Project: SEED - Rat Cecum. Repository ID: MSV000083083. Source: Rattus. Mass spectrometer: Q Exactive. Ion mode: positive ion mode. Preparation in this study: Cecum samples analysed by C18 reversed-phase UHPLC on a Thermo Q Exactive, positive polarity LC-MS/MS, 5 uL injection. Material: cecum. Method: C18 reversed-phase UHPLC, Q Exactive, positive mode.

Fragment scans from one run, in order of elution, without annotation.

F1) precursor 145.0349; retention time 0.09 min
122.0189 ... 100.00, 84.9597 ... 18.95, 121.9656 ... 10.15, 97.0074 ... 6.61

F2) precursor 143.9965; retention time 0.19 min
84.9596 ... 100.00, 120.0233 ... 46.02, 122.0189 ... 44.56, 102.9700 ... 18.23, 97.0075 ... 14.33, 121.9659 ... 7.07, 78.9970 ... 4.57, 120.9803 ... 3.96

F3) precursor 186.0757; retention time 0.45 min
138.0548 ... 100.00, 144.0655 ... 76.57, 86.0964 ... 69.84, 186.0740 ... 65.37, 114.0659 ... 62.82, 126.0545 ... 58.21, 140.0709 ... 56.61, 70.0653 ... 55.97, 84.0807 ... 41.47, 98.0599 ... 31.99, 167.0525 ... 29.13, 96.0439 ... 28.89, 84.0444 ... 28.26, 168.0650 ... 17.68

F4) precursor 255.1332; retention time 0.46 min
255.1358 ... 100.00, 84.0808 ... 35.23, 70.0655 ... 27.44, 101.0599 ... 22.17, 110.0713 ... 15.97, 155.0818 ... 15.39, 195.1126 ... 9.27, 237.1239 ... 9.16, 55.0549 ... 8.04, 126.0551 ... 7.18, 138.0552 ... 6.45, 100.0759 ... 6.30, 124.0753 ... 6.13, 238.0722 ... 6.12

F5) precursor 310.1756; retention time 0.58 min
213.1229 ... 100.00, 70.0653 ... 94.43, 310.1734 ... 78.17, 84.0807 ... 30.42, 126.0552 ... 28.00, 98.0601 ... 26.37, 120.0802 ... 12.35, 136.0756 ... 11.83, 116.0704 ... 11.51, 195.1117 ... 10.41, 165.0537 ... 8.60, 292.1166 ... 8.35, 211.1071 ... 6.46, 130.0855 ... 5.91

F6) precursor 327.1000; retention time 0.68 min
327.1043 ... 100.00, 70.0654 ... 11.83, 213.1225 ... 10.91, 86.0966 ... 10.47, 157.9466 ... 8.06, 111.9857 ... 7.04, 127.0395 ... 6.95, 84.0810 ... 6.93, 50.0480 ... 5.11

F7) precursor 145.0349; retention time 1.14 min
122.0190 ... 100.00, 84.9596 ... 16.03, 121.9658 ... 9.19, 97.0074 ... 7.42

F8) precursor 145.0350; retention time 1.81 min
122.0190 ... 100.00, 84.9597 ... 16.10, 121.9657 ... 12.22, 97.0075 ... 8.51, 118.0648 ... 4.11, 104.0085 ... 3.39

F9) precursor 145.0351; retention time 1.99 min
122.0190 ... 100.00, 84.9596 ... 15.04, 121.9661 ... 11.98, 97.0076 ... 7.54, 62.9294 ... 3.54

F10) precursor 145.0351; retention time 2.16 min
122.0190 ... 100.00, 121.9659 ... 13.33, 84.9597 ... 12.38, 97.0074 ... 8.02, 104.0084 ... 4.30

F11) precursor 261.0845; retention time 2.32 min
261.0840 ... 100.00, 120.0804 ... 27.49, 86.0964 ... 13.62, 84.0808 ... 8.76, 129.1020 ... 7.07, 116.1049 ... 7.03, 119.1262 ... 6.90

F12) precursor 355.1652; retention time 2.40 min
355.1660 ... 100.00, 255.1136 ... 16.14, 84.0806 ... 9.80, 230.0385 ... 7.90, 130.0873 ... 7.35, 235.1287 ... 7.35, 166.0128 ... 7.16, 213.2367 ... 7.02, 63.9107 ... 5.86

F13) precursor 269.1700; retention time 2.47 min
269.1718 ... 100.00, 223.0889 ... 5.62, 136.0758 ... 5.00, 84.0811 ... 4.39, 82.0658 ... 4.27, 128.1208 ... 4.21, 108.0234 ... 4.16, 119.0729 ... 3.89, 110.0589 ... 3.85, 109.1458 ... 3.78

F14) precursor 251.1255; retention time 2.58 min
251.1248 ... 100.00, 150.1281 ... 4.46, 151.1228 ... 2.66, 158.9278 ... 2.35, 147.9335 ... 2.32, 55.0547 ... 2.28, 101.0594 ... 2.22, 50.0471 ... 1.88

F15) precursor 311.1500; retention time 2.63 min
311.1460 ... 100.00, 265.1763 ... 9.75, 258.7806 ... 8.63, 86.0963 ... 7.78, 148.9140 ... 7.43, 110.9606 ... 7.20, 74.9190 ... 7.18

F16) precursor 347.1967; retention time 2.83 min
347.1964 ... 100.00, 204.0623 ... 10.49, 311.0886 ... 9.78, 84.0804 ... 8.46, 197.1418 ... 7.02

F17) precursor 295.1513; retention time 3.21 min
295.1507 ... 100.00, 151.9868 ... 7.21, 214.1499 ... 6.90, 126.1348 ... 5.95

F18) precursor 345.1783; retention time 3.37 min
327.1665 ... 100.00, 345.1771 ... 49.19, 190.0832 ... 27.54, 328.1703 ... 9.07, 178.0853 ... 6.82, 87.0498 ... 6.51, 199.0691 ... 6.22, 214.8589 ... 6.00, 157.9538 ... 5.91, 267.3173 ... 5.91, 260.1981 ... 5.76, 84.0803 ... 5.65, 105.9463 ... 5.19, 63.0019 ... 5.17

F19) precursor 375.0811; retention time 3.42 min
375.0807 ... 100.00, 250.1042 ... 25.61, 331.0934 ... 11.56, 262.9142 ... 7.04

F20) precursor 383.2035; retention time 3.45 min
383.2034 ... 100.00, 226.0442 ... 54.35, 332.3556 ... 5.36

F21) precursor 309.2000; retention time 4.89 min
309.2025 ... 100.00, 257.1180 ... 13.95, 287.1291 ... 8.89, 227.1077 ... 8.50, 213.9481 ... 6.73, 80.0666 ... 5.13, 74.9362 ... 5.11, 79.9839 ... 4.77

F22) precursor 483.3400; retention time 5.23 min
483.3445 ... 100.00, 413.3071 ... 11.07, 431.3161 ... 3.51, 128.0536 ... 1.47

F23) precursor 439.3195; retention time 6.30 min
95.0855 ... 100.00, 189.1632 ... 96.24, 439.3153 ... 83.45, 203.1789 ... 74.85, 121.1006 ... 66.36, 187.1470 ... 65.38, 149.1321 ... 62.06, 109.1010 ... 58.01, 177.1635 ... 57.71, 107.0851 ... 54.25, 175.1476 ... 50.29, 119.0853 ... 50.05, 147.1165 ... 48.17, 133.1012 ... 47.19

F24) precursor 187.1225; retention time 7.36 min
187.1228 ... 100.00, 88.0215 ... 28.39, 122.9643 ... 6.36, 145.1010 ... 4.57, 78.9063 ... 3.50, 84.9995 ... 3.27, 58.9389 ... 2.74

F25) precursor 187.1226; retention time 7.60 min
187.1225 ... 100.00, 88.0214 ... 31.64, 122.9642 ... 15.25, 83.0853 ... 5.37, 145.9804 ... 4.40, 116.9319 ... 3.33, 167.8460 ... 3.27, 70.9443 ... 2.92, 68.0331 ... 2.83, 55.0474 ... 2.79

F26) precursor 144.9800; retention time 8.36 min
121.9659 ... 100.00, 62.9293 ... 20.58, 103.9554 ... 13.65, 144.9818 ... 3.84

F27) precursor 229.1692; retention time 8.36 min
229.1693 ... 100.00, 81.9671 ... 3.49

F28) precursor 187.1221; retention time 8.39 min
187.1223 ... 100.00, 88.0215 ... 10.80, 122.9638 ... 9.33, 83.0854 ... 3.50, 145.9802 ... 2.48

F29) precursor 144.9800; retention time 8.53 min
121.9659 ... 100.00, 62.9294 ... 19.20, 103.9553 ... 13.88, 144.9823 ... 4.27

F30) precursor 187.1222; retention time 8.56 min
187.1222 ... 100.00, 88.0216 ... 10.68, 122.9640 ... 8.40, 83.0856 ... 1.41, 126.1423 ... 1.40, 95.8958 ... 1.35
